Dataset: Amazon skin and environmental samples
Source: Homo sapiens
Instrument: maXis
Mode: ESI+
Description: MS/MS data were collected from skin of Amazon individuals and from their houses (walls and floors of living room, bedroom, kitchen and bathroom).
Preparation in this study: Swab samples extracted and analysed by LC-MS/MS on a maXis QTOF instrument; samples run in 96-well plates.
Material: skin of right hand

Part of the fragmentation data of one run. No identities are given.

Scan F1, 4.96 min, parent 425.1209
115.0532 <0.570>; 145.0998 <0.667>; 175.1357 <0.581>; 209.1204 <0.764>; 214.1264 <0.538>; 259.0541 <0.581>; 293.1723 <0.602>; 303.2584 <0.871>; 321.1112 <0.602>; 339.2548 <0.645>; 351.8674 <1.000>; 356.1990 <0.570>; 405.1957 <0.602>; 406.2810 <0.548>

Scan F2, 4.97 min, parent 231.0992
87.0451 <0.055>; 124.1171 <0.066>; 155.1040 <0.053>; 158.0843 <0.080>; 162.1039 <0.085>; 171.1126 <0.063>; 172.1034 <0.189>; 172.1709 <0.120>; 173.0999 <0.069>; 193.0848 <0.087>; 197.0610 <0.035>; 213.1500 <0.029>; 231.0974 <1.000>

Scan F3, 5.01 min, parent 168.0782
85.0424 <0.125>; 94.0353 <0.143>; 108.0225 <0.110>; 110.0367 <0.110>; 110.0715 <0.067>; 125.0580 <0.088>; 126.9727 <0.120>; 153.0532 <0.177>; 168.0801 <1.000>

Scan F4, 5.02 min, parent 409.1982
89.0617 <0.173>; 97.0433 <0.151>; 192.0889 <0.167>; 201.0892 <0.479>; 202.0938 <0.170>; 218.8857 <0.184>; 231.0985 <1.000>; 232.1024 <0.348>; 258.1238 <0.156>; 288.0818 <0.153>; 319.1690 <0.186>; 349.2023 <0.167>; 376.3162 <0.159>; 401.2356 <0.151>

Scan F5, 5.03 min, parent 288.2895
106.0853 <0.215>; 107.0659 <0.147>; 165.0738 <0.119>; 173.1183 <0.136>; 183.1739 <0.128>; 187.0907 <0.145>; 194.0724 <0.136>; 201.1030 <0.132>; 209.1232 <0.128>; 231.0897 <0.122>; 246.1105 <0.119>; 249.1136 <0.130>; 270.1292 <0.124>; 288.2870 <1.000>

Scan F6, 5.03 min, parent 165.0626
104.0593 <0.316>; 109.8485 <0.135>; 115.0553 <0.406>; 121.0708 <1.000>; 122.0198 <0.496>; 125.0469 <0.496>; 149.0610 <0.391>; 150.0578 <0.383>; 155.0440 <0.346>

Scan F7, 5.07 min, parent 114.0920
80.1165 <0.029>; 90.9477 <0.071>; 114.0929 <1.000>

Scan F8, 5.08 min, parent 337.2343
89.0579 <0.199>; 97.1021 <0.276>; 139.0528 <0.226>; 161.0603 <0.207>; 185.0270 <0.268>; 197.1029 <0.238>; 209.1175 <0.241>; 224.1227 <0.195>; 234.1339 <0.218>; 261.0674 <0.268>; 293.0668 <0.207>; 313.2054 <0.337>; 319.2223 <0.207>; 337.2359 <1.000>

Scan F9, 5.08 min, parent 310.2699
83.0885 <0.437>; 107.0871 <0.605>; 171.0991 <0.445>; 173.1166 <0.462>; 175.0804 <0.487>; 175.1087 <0.572>; 198.0754 <0.479>; 209.1180 <0.689>; 237.1109 <0.832>; 255.1174 <0.513>; 257.1984 <0.605>; 275.2043 <1.000>; 293.2076 <0.588>; 294.2148 <0.664>

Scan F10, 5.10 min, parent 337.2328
83.0233 <0.170>; 105.0718 <0.153>; 127.1118 <0.185>; 129.0647 <0.185>; 151.0971 <0.150>; 197.0528 <0.216>; 223.1001 <0.155>; 246.1013 <0.158>; 257.8940 <0.208>; 276.7898 <0.206>; 293.2099 <0.155>; 298.1805 <0.190>; 335.2174 <0.231>; 337.2348 <1.000>

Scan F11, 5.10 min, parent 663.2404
95.0483 <0.166>; 105.0718 <0.181>; 127.0782 <0.198>; 203.1062 <0.136>; 221.1180 <0.159>; 242.1440 <0.162>; 277.1736 <0.169>; 425.0817 <0.190>; 440.1159 <0.207>; 445.6606 <0.137>; 455.1315 <1.000>; 456.1309 <0.394>; 474.8728 <0.134>; 555.3141 <0.144>

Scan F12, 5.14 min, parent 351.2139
121.0677 <0.352>; 124.0862 <0.268>; 173.0948 <0.239>; 177.0642 <0.301>; 209.0773 <0.286>; 236.1245 <0.272>; 245.1539 <0.301>; 262.9532 <0.352>; 274.9867 <0.249>; 305.1551 <0.244>; 339.6870 <0.282>; 342.1684 <0.291>; 343.7515 <0.291>; 351.2106 <1.000>

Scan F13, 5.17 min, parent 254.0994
95.0851 <0.246>; 97.1001 <0.278>; 127.1139 <0.226>; 133.0683 <0.210>; 134.0743 <0.185>; 172.0949 <0.528>; 181.1641 <0.177>; 194.0807 <0.202>; 200.0247 <0.286>; 207.0327 <0.282>; 211.1058 <0.222>; 239.0878 <0.161>; 244.0867 <0.286>; 254.0987 <1.000>

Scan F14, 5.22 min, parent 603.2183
83.0505 <0.120>; 114.0936 <0.100>; 139.0787 <0.068>; 221.1298 <0.090>; 294.1536 <0.065>; 299.1682 <0.069>; 358.1755 <0.064>; 365.0598 <0.107>; 367.0720 <0.095>; 380.0838 <0.112>; 395.1077 <1.000>; 396.1115 <0.184>; 499.3455 <0.066>; 574.3545 <0.076>

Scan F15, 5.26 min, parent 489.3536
133.0837 <0.439>; 149.0245 <0.432>; 194.0972 <0.439>; 199.1475 <0.703>; 201.1617 <0.839>; 215.1720 <0.465>; 287.0669 <0.574>; 341.2466 <0.439>; 407.3381 <0.632>; 408.3409 <0.639>; 435.3209 <0.522>; 453.3376 <1.000>; 459.2168 <0.452>; 487.3441 <0.574>

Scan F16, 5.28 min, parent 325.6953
121.1005 <0.434>; 194.1083 <0.406>; 218.1505 <0.389>; 224.1507 <0.394>; 233.1528 <0.509>; 267.2646 <0.623>; 285.2791 <0.577>; 302.6837 <0.428>; 305.1549 <0.491>; 314.1842 <1.000>; 314.6877 <0.651>; 321.7027 <0.423>; 323.1934 <0.606>; 323.6883 <0.514>

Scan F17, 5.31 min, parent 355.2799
123.1158 <0.182>; 181.1133 <0.174>; 189.1657 <0.162>; 193.0932 <0.162>; 224.1524 <0.174>; 237.1245 <0.156>; 248.0197 <0.168>; 276.1978 <0.153>; 277.1370 <0.191>; 284.1608 <0.156>; 288.0750 <0.174>; 301.1916 <0.159>; 320.1073 <0.159>; 355.2817 <1.000>

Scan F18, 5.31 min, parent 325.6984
102.0553 <0.757>; 121.1014 <0.541>; 133.0611 <0.549>; 186.1130 <0.802>; 221.1090 <0.577>; 223.1297 <0.577>; 233.1554 <0.549>; 240.1513 <0.703>; 305.1786 <0.577>; 307.2384 <0.559>; 314.1842 <1.000>; 314.6848 <0.604>; 316.6805 <0.622>; 317.1866 <0.604>

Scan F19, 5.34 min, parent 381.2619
93.0739 <0.221>; 96.0782 <0.225>; 105.0717 <0.345>; 123.0430 <0.305>; 129.0917 <0.285>; 133.0840 <0.321>; 200.1540 <0.241>; 243.2184 <0.249>; 301.7300 <0.233>; 349.7113 <0.249>; 360.2626 <0.237>; 361.1990 <0.241>; 364.7897 <0.325>; 381.2628 <1.000>

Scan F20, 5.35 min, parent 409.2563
111.1168 <0.228>; 120.0818 <0.228>; 172.0996 <0.228>; 195.1133 <0.216>; 229.0783 <0.266>; 233.1675 <0.251>; 249.1230 <0.259>; 293.1858 <0.232>; 327.0735 <0.251>; 368.1693 <0.235>; 386.7187 <0.216>; 391.3103 <0.247>; 393.3147 <0.255>; 409.2565 <1.000>

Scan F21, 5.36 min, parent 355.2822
156.1332 <0.119>; 162.1343 <0.133>; 175.1067 <0.102>; 193.0821 <0.162>; 267.1574 <0.105>; 275.1679 <0.125>; 291.1367 <0.107>; 294.0613 <0.115>; 296.1000 <0.117>; 317.1653 <0.105>; 325.1994 <0.102>; 336.2441 <0.125>; 350.8722 <0.127>; 355.2791 <1.000>

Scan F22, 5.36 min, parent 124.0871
91.0292 <0.195>; 105.9518 <0.151>; 110.0340 <0.037>; 124.0885 <1.000>

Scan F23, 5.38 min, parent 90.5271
79.0194 <0.636>; 88.0223 <1.000>

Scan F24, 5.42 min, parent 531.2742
111.0467 <0.058>; 119.0862 <1.000>; 120.0888 <0.138>; 133.0651 <0.122>; 263.1269 <0.145>; 264.1333 <0.046>; 397.1992 <0.073>; 529.3447 <0.072>; 531.2742 <0.162>

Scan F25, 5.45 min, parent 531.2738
118.0911 <0.213>; 119.0851 <1.000>; 120.0907 <0.181>; 125.0626 <0.194>; 157.0539 <0.202>; 167.0441 <0.186>; 246.0858 <0.338>; 263.1284 <0.242>; 264.1282 <0.202>; 413.2738 <0.202>; 415.2105 <0.242>; 448.2414 <0.247>; 529.3425 <0.348>; 531.2749 <0.370>

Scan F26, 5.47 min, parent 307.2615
137.1356 <0.537>; 139.1138 <0.371>; 165.1377 <0.254>; 189.1646 <0.473>; 193.1576 <0.343>; 207.1872 <0.279>; 220.0845 <0.265>; 242.0790 <0.307>; 249.1137 <0.276>; 271.2433 <0.406>; 289.2520 <0.657>; 291.1927 <0.339>; 296.1652 <0.269>; 307.2634 <1.000>

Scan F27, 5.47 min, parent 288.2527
85.0993 <0.819>; 97.1001 <0.711>; 99.1165 <0.723>; 106.0866 <0.976>; 141.1235 <0.795>; 151.1533 <0.771>; 155.1066 <0.723>; 163.1469 <1.000>; 194.0946 <0.735>; 203.1806 <0.855>; 241.1519 <0.807>; 241.2150 <0.855>; 245.1086 <0.855>; 271.2400 <0.747>

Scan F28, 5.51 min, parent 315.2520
91.0577 <0.514>; 106.0863 <0.875>; 113.1018 <0.639>; 123.1203 <0.750>; 129.0602 <0.472>; 165.1658 <0.528>; 243.2092 <0.472>; 251.0975 <0.458>; 255.2292 <1.000>; 256.2396 <0.660>; 271.1627 <0.562>; 279.2329 <0.549>; 296.2409 <0.458>; 315.2529 <0.771>

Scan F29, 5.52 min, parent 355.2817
105.0738 <0.177>; 107.0906 <0.174>; 119.0905 <0.188>; 141.0125 <0.177>; 155.1462 <0.180>; 161.1385 <0.221>; 184.1007 <0.224>; 187.0390 <0.168>; 219.1269 <0.182>; 222.1686 <0.207>; 329.0830 <0.171>; 331.3083 <0.182>; 337.2279 <0.166>; 355.2810 <1.000>

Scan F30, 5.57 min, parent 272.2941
135.1123 <0.065>; 143.0833 <0.060>; 175.0331 <0.128>; 177.0536 <0.102>; 185.1461 <0.066>; 187.0581 <0.104>; 203.0321 <0.124>; 227.1777 <0.068>; 231.0979 <0.260>; 232.1003 <0.146>; 253.1399 <0.061>; 253.2190 <0.085>; 255.2318 <0.093>; 272.2938 <1.000>

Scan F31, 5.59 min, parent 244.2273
85.0572 <0.523>; 86.0944 <0.569>; 121.1015 <0.642>; 153.0929 <0.578>; 172.0957 <0.642>; 183.0476 <0.642>; 186.1120 <1.000>; 200.0951 <0.633>; 204.9243 <0.542>; 205.0581 <0.532>; 207.1015 <0.605>; 214.9623 <0.532>; 226.1602 <0.761>; 226.1907 <0.523>

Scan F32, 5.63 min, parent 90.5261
79.0194 <1.000>; 81.5212 <0.557>; 90.5292 <0.503>

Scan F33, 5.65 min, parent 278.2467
93.0701 <0.447>; 97.1001 <0.395>; 131.0826 <0.665>; 135.0799 <0.388>; 149.0246 <0.421>; 157.0264 <0.401>; 189.1302 <0.579>; 189.1630 <0.454>; 193.1982 <0.401>; 222.0975 <0.460>; 256.1601 <0.493>; 259.2078 <0.441>; 261.2199 <1.000>; 278.2435 <0.994>

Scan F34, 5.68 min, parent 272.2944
81.0713 <0.092>; 136.0777 <0.130>; 137.0813 <0.106>; 141.0527 <0.090>; 189.1275 <0.102>; 204.9158 <0.092>; 212.0892 <0.102>; 222.1302 <0.178>; 231.1005 <0.260>; 232.1070 <0.216>; 248.9977 <0.122>; 254.1056 <0.086>; 255.1716 <0.090>; 272.2948 <1.000>

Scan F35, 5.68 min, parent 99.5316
88.0216 <1.000>; 99.5306 <0.771>

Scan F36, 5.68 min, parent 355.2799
95.0871 <0.150>; 98.9840 <0.164>; 130.0468 <0.194>; 188.0410 <0.178>; 237.0543 <0.167>; 264.2379 <0.189>; 313.1792 <0.247>; 315.6945 <0.153>; 336.1860 <0.153>; 336.2271 <0.153>; 336.7476 <0.156>; 353.1814 <0.186>; 353.2898 <0.164>; 355.2824 <1.000>

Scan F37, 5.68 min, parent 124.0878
84.9600 <0.109>; 84.9728 <0.062>; 100.0332 <0.148>; 124.0876 <1.000>

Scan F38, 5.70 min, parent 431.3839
113.0956 <0.057>; 138.1098 <0.061>; 173.1577 <0.051>; 205.1919 <0.053>; 223.1001 <0.064>; 281.1029 <0.052>; 282.2856 <0.118>; 283.2770 <0.061>; 326.3048 <1.000>; 327.3061 <0.453>; 328.3070 <0.057>; 329.2455 <0.061>; 401.2200 <0.060>; 431.3831 <0.371>

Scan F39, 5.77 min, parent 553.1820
89.0603 <0.164>; 133.0870 <0.161>; 134.0905 <0.133>; 177.1122 <0.326>; 210.1181 <0.227>; 224.0106 <0.147>; 254.1391 <0.156>; 283.0925 <1.000>; 284.0991 <0.168>; 293.0788 <0.458>; 293.1676 <0.147>; 293.2088 <0.459>; 301.0982 <0.172>; 551.3127 <0.126>

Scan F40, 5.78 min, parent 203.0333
87.0433 <0.117>; 97.1041 <0.158>; 116.0020 <0.057>; 130.9689 <0.072>; 138.9778 <0.172>; 147.0491 <0.129>; 158.0463 <0.120>; 158.0744 <0.120>; 173.0765 <0.048>; 174.1243 <0.084>; 182.1047 <0.184>; 186.9521 <0.079>; 203.0336 <1.000>

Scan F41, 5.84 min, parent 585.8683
89.0596 <0.604>; 133.0883 <1.000>; 177.1084 <0.428>; 188.1091 <0.304>; 190.1432 <0.326>; 276.1516 <0.531>; 281.1361 <0.286>; 293.0328 <0.293>; 333.1949 <0.315>; 370.2323 <0.517>; 569.3269 <0.286>; 578.3627 <0.363>; 583.3177 <0.388>; 585.8624 <0.652>

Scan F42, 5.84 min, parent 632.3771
133.0850 <0.312>; 188.1091 <0.190>; 221.1564 <0.197>; 243.1522 <0.180>; 265.1650 <0.178>; 525.2900 <0.370>; 536.2907 <0.212>; 569.3056 <0.217>; 598.4139 <0.187>; 613.3285 <0.248>; 621.3680 <0.294>; 629.8992 <0.436>; 630.4087 <0.290>; 632.3736 <1.000>

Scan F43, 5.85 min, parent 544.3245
89.0605 <0.149>; 98.0723 <0.117>; 133.0836 <0.200>; 191.1066 <0.116>; 199.1261 <0.095>; 232.1317 <0.099>; 276.1537 <0.101>; 320.1857 <0.102>; 393.2105 <0.095>; 404.2360 <0.097>; 498.5010 <0.274>; 541.3299 <0.182>; 542.3527 <0.109>; 544.3207 <1.000>

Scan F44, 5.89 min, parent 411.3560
161.1334 <0.177>; 182.0777 <0.141>; 210.2171 <0.150>; 225.1774 <0.154>; 231.0644 <0.219>; 278.2833 <0.161>; 299.2110 <0.195>; 350.3440 <0.143>; 351.2634 <0.148>; 361.1840 <0.143>; 376.3215 <0.215>; 377.3197 <0.275>; 393.2200 <0.157>; 411.3554 <1.000>

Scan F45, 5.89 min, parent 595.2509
123.0453 <0.354>; 155.1041 <0.312>; 212.2136 <0.350>; 241.1518 <0.275>; 277.1767 <0.492>; 301.1330 <0.483>; 337.1999 <0.296>; 361.1562 <0.408>; 376.9064 <0.321>; 411.1118 <0.308>; 453.6615 <0.321>; 464.1850 <0.408>; 533.3101 <0.292>; 595.2457 <1.000>

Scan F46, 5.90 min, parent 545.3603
177.1105 <0.039>; 315.1646 <0.041>; 315.2050 <0.039>; 320.2745 <0.052>; 387.1920 <0.047>; 395.4742 <0.047>; 418.2652 <0.039>; 424.3125 <0.040>; 459.2979 <0.040>; 481.4847 <0.042>; 498.4945 <0.042>; 503.3174 <0.109>; 523.2406 <0.039>; 545.3648 <1.000>

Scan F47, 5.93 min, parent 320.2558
94.0681 <0.100>; 106.0624 <0.065>; 113.1377 <0.063>; 133.0657 <0.091>; 135.1122 <0.062>; 189.1493 <0.083>; 211.0047 <0.071>; 254.2576 <0.075>; 277.1369 <0.067>; 291.1300 <0.066>; 295.6760 <0.087>; 302.6735 <0.078>; 303.2410 <0.078>; 320.2554 <1.000>

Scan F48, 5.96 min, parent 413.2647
97.1020 <0.159>; 109.0685 <0.188>; 119.0889 <0.176>; 133.0718 <0.169>; 135.1180 <0.166>; 171.1464 <0.157>; 193.1263 <0.171>; 196.1745 <0.188>; 211.0596 <0.171>; 231.0644 <0.420>; 233.0764 <0.185>; 372.1672 <0.276>; 411.3543 <0.219>; 413.2687 <1.000>

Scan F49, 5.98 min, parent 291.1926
113.0955 <0.276>; 125.0913 <0.318>; 127.0826 <0.280>; 147.1111 <0.257>; 176.1315 <0.220>; 232.1244 <0.243>; 233.1554 <0.224>; 242.9767 <0.238>; 257.1983 <0.238>; 261.0642 <0.238>; 275.2033 <0.584>; 276.0888 <0.308>; 289.2268 <0.243>; 291.1903 <1.000>

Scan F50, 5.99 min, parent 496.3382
147.1183 <0.238>; 166.0971 <0.289>; 184.0749 <1.000>; 189.0509 <0.327>; 195.0873 <0.289>; 267.1509 <0.277>; 297.1855 <0.315>; 331.1852 <0.269>; 337.2423 <0.427>; 393.2358 <0.269>; 432.1661 <0.238>; 481.3058 <0.342>; 493.5866 <0.261>; 496.3442 <0.973>

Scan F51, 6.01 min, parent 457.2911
88.9660 <0.123>; 124.9977 <0.279>; 197.1307 <0.108>; 201.1655 <0.123>; 225.0730 <0.108>; 241.2073 <0.108>; 255.2063 <0.108>; 267.1931 <0.116>; 275.0879 <0.297>; 277.0509 <0.186>; 314.2776 <0.270>; 394.2588 <0.113>; 455.2414 <0.131>; 457.2962 <1.000>

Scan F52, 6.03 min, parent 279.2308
81.0712 <0.263>; 93.0758 <0.166>; 95.0850 <0.224>; 97.1020 <0.166>; 110.1026 <0.171>; 133.1014 <0.199>; 135.1177 <0.238>; 145.1069 <0.199>; 151.1483 <0.263>; 161.1005 <0.213>; 173.1313 <0.169>; 177.1275 <0.162>; 209.1518 <0.395>; 279.2287 <1.000>

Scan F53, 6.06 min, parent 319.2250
89.0616 <0.161>; 109.0975 <0.164>; 129.0555 <0.169>; 155.0940 <0.184>; 205.0833 <0.186>; 205.1317 <0.175>; 212.1815 <0.167>; 233.0732 <0.195>; 282.1233 <0.198>; 285.2238 <0.178>; 294.7330 <0.178>; 295.2384 <0.189>; 317.1934 <0.215>; 319.2250 <1.000>

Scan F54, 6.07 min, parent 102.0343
79.0175 <0.512>; 84.9581 <0.185>; 88.0229 <1.000>

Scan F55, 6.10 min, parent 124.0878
81.0676 <0.033>; 84.9599 <0.099>; 97.0785 <0.091>; 102.0733 <0.124>; 124.0872 <1.000>

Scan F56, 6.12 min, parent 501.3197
125.0005 <0.341>; 133.0867 <0.218>; 144.1411 <0.161>; 149.0974 <0.144>; 169.1600 <0.169>; 230.0512 <0.161>; 237.1582 <0.150>; 268.1151 <0.256>; 275.0930 <0.242>; 496.3731 <0.165>; 498.3413 <0.210>; 499.2988 <0.316>; 499.3809 <0.142>; 501.3184 <1.000>

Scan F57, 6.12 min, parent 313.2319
87.0451 <0.113>; 95.0843 <0.078>; 141.1281 <0.071>; 145.0998 <0.068>; 149.1387 <0.083>; 191.0570 <0.071>; 233.2434 <0.088>; 235.2120 <0.070>; 242.1407 <0.073>; 251.1966 <0.073>; 276.2011 <0.075>; 294.2420 <0.083>; 298.2660 <0.086>; 313.2349 <1.000>

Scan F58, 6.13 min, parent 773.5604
117.0904 <0.927>; 133.0863 <0.628>; 228.2065 <0.419>; 233.1736 <0.440>; 237.0480 <0.387>; 291.2159 <0.618>; 318.2378 <0.445>; 359.2370 <0.377>; 391.2277 <0.372>; 407.3135 <0.351>; 479.2283 <0.387>; 603.4528 <0.356>; 764.5178 <0.345>; 773.5589 <1.000>

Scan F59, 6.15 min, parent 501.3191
89.0623 <0.345>; 133.0853 <0.392>; 147.0797 <0.349>; 177.1101 <0.302>; 213.1819 <0.289>; 257.1536 <0.266>; 277.0972 <0.352>; 293.2173 <0.276>; 441.3099 <0.458>; 480.3728 <0.359>; 495.2973 <0.272>; 498.4170 <0.405>; 499.3645 <0.402>; 501.3144 <1.000>

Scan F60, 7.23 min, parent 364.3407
85.1041 <0.166>; 97.1060 <0.145>; 99.1134 <0.230>; 112.9708 <0.133>; 151.0969 <0.964>; 195.1180 <0.128>; 223.1001 <0.135>; 251.0521 <0.199>; 253.2538 <0.173>; 296.2131 <0.130>; 325.2104 <0.145>; 347.3138 <1.000>; 348.3203 <0.519>; 362.2403 <0.161>

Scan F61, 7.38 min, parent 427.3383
85.1011 <0.017>; 113.1335 <0.021>; 124.0816 <0.018>; 133.1069 <0.021>; 166.0867 <0.022>; 175.1519 <0.018>; 177.1169 <0.017>; 205.1261 <0.017>; 241.1609 <0.017>; 265.1723 <0.021>; 391.2511 <0.023>; 411.3555 <0.017>; 425.2423 <0.021>; 427.3390 <1.000>

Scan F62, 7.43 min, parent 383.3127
81.0694 <0.030>; 98.9878 <0.032>; 109.0207 <0.034>; 109.1037 <0.037>; 131.0893 <0.037>; 167.0986 <0.032>; 217.1565 <0.037>; 242.1313 <0.029>; 338.3346 <0.027>; 360.2813 <0.031>; 366.2643 <0.029>; 381.2796 <0.045>; 381.7266 <0.028>; 383.3136 <1.000>

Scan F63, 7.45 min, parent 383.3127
158.9954 <0.033>; 179.1786 <0.030>; 187.0252 <0.030>; 205.8728 <0.033>; 219.1738 <0.032>; 298.1766 <0.035>; 323.2877 <0.027>; 344.6918 <0.050>; 354.3214 <0.042>; 364.2657 <0.042>; 381.2296 <0.046>; 381.2725 <0.027>; 381.3853 <0.038>; 383.3124 <1.000>

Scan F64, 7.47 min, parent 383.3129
87.0450 <0.034>; 97.1000 <0.037>; 108.0927 <0.043>; 122.1032 <0.041>; 146.0832 <0.036>; 171.1125 <0.040>; 183.1119 <0.034>; 231.1651 <0.038>; 241.1332 <0.040>; 260.0083 <0.035>; 309.1023 <0.035>; 345.2235 <0.036>; 363.2762 <0.037>; 383.3121 <1.000>

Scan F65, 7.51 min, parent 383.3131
89.0635 <0.077>; 100.1185 <0.071>; 121.0664 <0.068>; 173.1366 <0.083>; 225.0432 <0.071>; 231.1350 <0.083>; 247.2501 <0.071>; 269.1367 <0.074>; 274.1038 <0.083>; 283.1663 <0.078>; 283.2733 <0.089>; 363.7690 <0.076>; 381.3825 <0.072>; 383.3128 <1.000>

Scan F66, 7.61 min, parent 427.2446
189.0148 <0.047>; 301.1416 <0.108>; 425.2876 <1.000>; 427.2456 <0.282>

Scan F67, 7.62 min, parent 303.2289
83.0830 <0.250>; 84.0899 <0.519>; 109.0622 <0.231>; 109.0954 <0.075>; 123.0408 <0.300>; 245.0681 <0.250>; 245.1196 <0.319>; 257.1759 <0.394>; 257.7692 <0.038>; 261.1412 <0.088>; 283.1997 <0.456>; 301.1743 <0.356>; 301.2536 <0.269>; 303.2266 <1.000>

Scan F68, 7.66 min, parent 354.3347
95.0881 <0.642>; 97.1026 <0.781>; 109.0993 <0.588>; 121.1002 <0.749>; 195.1734 <0.487>; 212.2018 <1.000>; 228.1938 <0.519>; 247.2313 <0.476>; 265.2534 <0.610>; 319.2991 <0.759>; 331.3072 <0.866>; 333.3057 <0.562>; 335.2933 <0.497>; 336.3273 <0.545>

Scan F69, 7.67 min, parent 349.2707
107.0759 <0.138>; 151.0933 <0.124>; 194.9901 <0.127>; 212.0919 <0.166>; 235.2120 <0.152>; 263.0498 <0.206>; 275.2669 <0.130>; 283.1262 <0.127>; 303.2168 <0.149>; 312.2315 <0.144>; 325.1995 <0.166>; 333.2892 <0.211>; 337.1597 <0.149>; 349.2709 <1.000>

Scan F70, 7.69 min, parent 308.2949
109.1038 <1.000>; 113.1378 <0.430>; 123.1159 <0.509>; 124.1260 <0.545>; 125.0980 <0.630>; 127.1117 <0.424>; 165.1300 <0.503>; 167.1493 <0.424>; 170.1959 <0.473>; 248.1732 <0.461>; 251.2296 <0.412>; 263.2319 <0.691>; 264.2458 <0.473>; 291.2669 <0.467>

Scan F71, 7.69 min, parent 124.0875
82.0210 <0.064>; 124.0870 <1.000>

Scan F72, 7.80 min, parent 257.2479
83.0541 <0.110>; 95.0851 <0.075>; 103.0701 <0.129>; 107.0845 <0.097>; 111.0792 <0.093>; 115.0745 <0.119>; 136.1287 <0.173>; 139.1115 <0.149>; 172.0972 <0.090>; 195.1208 <0.114>; 217.0894 <0.082>; 227.0549 <0.084>; 234.0701 <0.127>; 257.2497 <1.000>

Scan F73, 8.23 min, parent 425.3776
90.9780 <0.697>; 107.0848 <0.881>; 143.0143 <0.625>; 175.1574 <0.651>; 205.1936 <0.651>; 215.1806 <0.737>; 229.2031 <0.572>; 312.2022 <0.730>; 343.3054 <0.625>; 407.3620 <0.724>; 409.3462 <0.763>; 423.2688 <0.803>; 423.3663 <0.612>; 425.3733 <1.000>

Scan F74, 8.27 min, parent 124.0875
83.0630 <0.019>; 107.0637 <0.024>; 124.0873 <1.000>

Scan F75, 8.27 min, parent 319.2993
89.0615 <0.158>; 95.0862 <0.356>; 107.0835 <0.175>; 109.0310 <0.172>; 177.1644 <0.158>; 179.1493 <0.149>; 188.0133 <0.187>; 192.0721 <0.158>; 199.1481 <0.152>; 245.1505 <0.152>; 261.1281 <0.198>; 263.1140 <0.158>; 285.1667 <0.167>; 319.2971 <1.000>

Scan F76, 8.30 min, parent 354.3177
96.0859 <0.192>; 98.1115 <0.234>; 101.0435 <0.203>; 157.1283 <0.213>; 181.1800 <0.203>; 221.0348 <0.206>; 235.2514 <0.220>; 252.2894 <0.276>; 301.1465 <0.262>; 313.3037 <0.217>; 319.1757 <0.210>; 331.3029 <0.552>; 335.0382 <0.234>; 354.3185 <1.000>

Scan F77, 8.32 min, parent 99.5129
91.0121 <0.790>; 97.0100 <1.000>

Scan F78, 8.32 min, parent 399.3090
100.0747 <0.081>; 134.1042 <0.072>; 146.0880 <0.088>; 175.0146 <0.080>; 233.1037 <0.072>; 267.9378 <0.080>; 283.2697 <0.077>; 291.1909 <0.084>; 306.8137 <0.073>; 346.1588 <0.110>; 351.2148 <0.080>; 383.3093 <0.081>; 397.3235 <0.174>; 399.3094 <1.000>

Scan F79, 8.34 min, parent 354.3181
89.0429 <0.235>; 113.0797 <0.249>; 121.0664 <0.327>; 181.0866 <0.228>; 197.1503 <0.228>; 206.2011 <0.249>; 237.2348 <0.224>; 308.2642 <0.228>; 313.2875 <0.559>; 314.2924 <0.224>; 331.3045 <0.370>; 332.3090 <0.395>; 332.3657 <0.231>; 354.3165 <1.000>

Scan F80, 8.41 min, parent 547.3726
235.0412 <0.036>; 355.2811 <0.435>; 356.2840 <0.061>; 435.2483 <0.844>; 436.2520 <0.165>; 437.2482 <0.061>; 544.4313 <0.058>; 545.3948 <0.054>; 547.3719 <1.000>

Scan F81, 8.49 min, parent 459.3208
96.0842 <0.086>; 175.1542 <0.097>; 207.1816 <0.085>; 231.2108 <0.080>; 256.1475 <0.075>; 267.2294 <0.089>; 285.2512 <0.079>; 347.1966 <0.375>; 348.1980 <0.074>; 360.2290 <0.080>; 408.3796 <0.072>; 416.3041 <0.169>; 457.3414 <0.189>; 459.3227 <1.000>

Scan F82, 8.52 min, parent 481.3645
79.8781 <0.063>; 98.9851 <0.107>; 99.1184 <0.063>; 177.0878 <0.065>; 187.0374 <0.629>; 187.1748 <0.062>; 229.1384 <0.073>; 254.0976 <0.072>; 369.2390 <1.000>; 370.2434 <0.216>; 371.2594 <0.057>; 479.2964 <0.063>; 479.3471 <0.140>; 481.3653 <0.563>

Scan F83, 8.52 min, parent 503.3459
105.0350 <0.066>; 109.1037 <0.067>; 175.1303 <0.097>; 191.0057 <0.088>; 229.1461 <0.112>; 311.2550 <0.269>; 314.2968 <0.084>; 347.1989 <0.078>; 391.2222 <0.958>; 392.2255 <0.151>; 393.2303 <0.098>; 462.3463 <0.097>; 501.3378 <0.091>; 503.3461 <1.000>

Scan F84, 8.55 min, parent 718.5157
117.0912 <0.858>; 175.1318 <0.392>; 186.1255 <0.321>; 215.1454 <0.379>; 233.1768 <0.232>; 244.1653 <0.366>; 291.2173 <0.299>; 302.2060 <0.297>; 589.3737 <0.431>; 701.4962 <0.910>; 702.5024 <0.325>; 715.4456 <1.000>; 716.4547 <0.865>; 716.9612 <0.244>

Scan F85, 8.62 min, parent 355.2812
95.0831 <0.069>; 109.0997 <0.063>; 113.0807 <0.065>; 140.1497 <0.070>; 191.0653 <0.070>; 257.2589 <0.065>; 273.2290 <0.065>; 312.3257 <0.583>; 312.3897 <0.065>; 313.3270 <0.234>; 337.2255 <0.058>; 338.3655 <0.063>; 353.3521 <0.097>; 355.2812 <1.000>

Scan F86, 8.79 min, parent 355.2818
115.0766 <0.068>; 115.0958 <0.069>; 135.1192 <0.075>; 154.1326 <0.066>; 189.1438 <0.056>; 273.1469 <0.067>; 286.9828 <0.056>; 298.1219 <0.074>; 311.1295 <0.061>; 311.3154 <0.077>; 316.1960 <0.059>; 338.3415 <0.136>; 340.3431 <0.057>; 355.2810 <1.000>

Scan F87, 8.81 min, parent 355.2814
95.0850 <0.051>; 129.0737 <0.037>; 131.1577 <0.038>; 165.0998 <0.046>; 211.1173 <0.033>; 224.1047 <0.036>; 236.1428 <0.048>; 254.2100 <0.036>; 283.1729 <0.038>; 297.1649 <0.038>; 338.3391 <0.188>; 352.0350 <0.038>; 353.3521 <0.046>; 355.2818 <1.000>

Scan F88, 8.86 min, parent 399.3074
133.9800 <0.046>; 136.1193 <0.043>; 182.1233 <0.045>; 210.1940 <0.042>; 215.1808 <0.059>; 247.2438 <0.055>; 261.0577 <0.063>; 311.1961 <0.045>; 338.3431 <0.077>; 338.8557 <0.048>; 368.2914 <0.052>; 389.6996 <0.052>; 397.3306 <0.043>; 399.3060 <1.000>

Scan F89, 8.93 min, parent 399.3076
105.0697 <0.048>; 111.1165 <0.047>; 121.1036 <0.050>; 163.1484 <0.045>; 172.0986 <0.091>; 193.2009 <0.052>; 210.1105 <0.046>; 254.0970 <0.070>; 338.3455 <0.116>; 352.2478 <0.054>; 355.1941 <0.058>; 356.2702 <0.049>; 397.3618 <0.048>; 399.3076 <1.000>

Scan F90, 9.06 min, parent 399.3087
109.1100 <0.049>; 110.1049 <0.059>; 111.1223 <0.054>; 135.1126 <0.049>; 161.1334 <0.049>; 172.0988 <0.093>; 188.0899 <0.052>; 191.1862 <0.062>; 203.1862 <0.057>; 285.2879 <0.074>; 380.3260 <0.050>; 389.6996 <0.056>; 397.3833 <0.073>; 399.3073 <1.000>

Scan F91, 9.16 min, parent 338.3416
97.0628 <0.159>; 97.1024 <0.122>; 100.0794 <0.167>; 111.1186 <0.130>; 114.1252 <0.148>; 123.1171 <0.120>; 152.1005 <0.126>; 165.1631 <0.113>; 167.1825 <0.117>; 170.0946 <0.113>; 296.1101 <0.120>; 303.3080 <0.146>; 321.3124 <0.262>; 338.3445 <1.000>
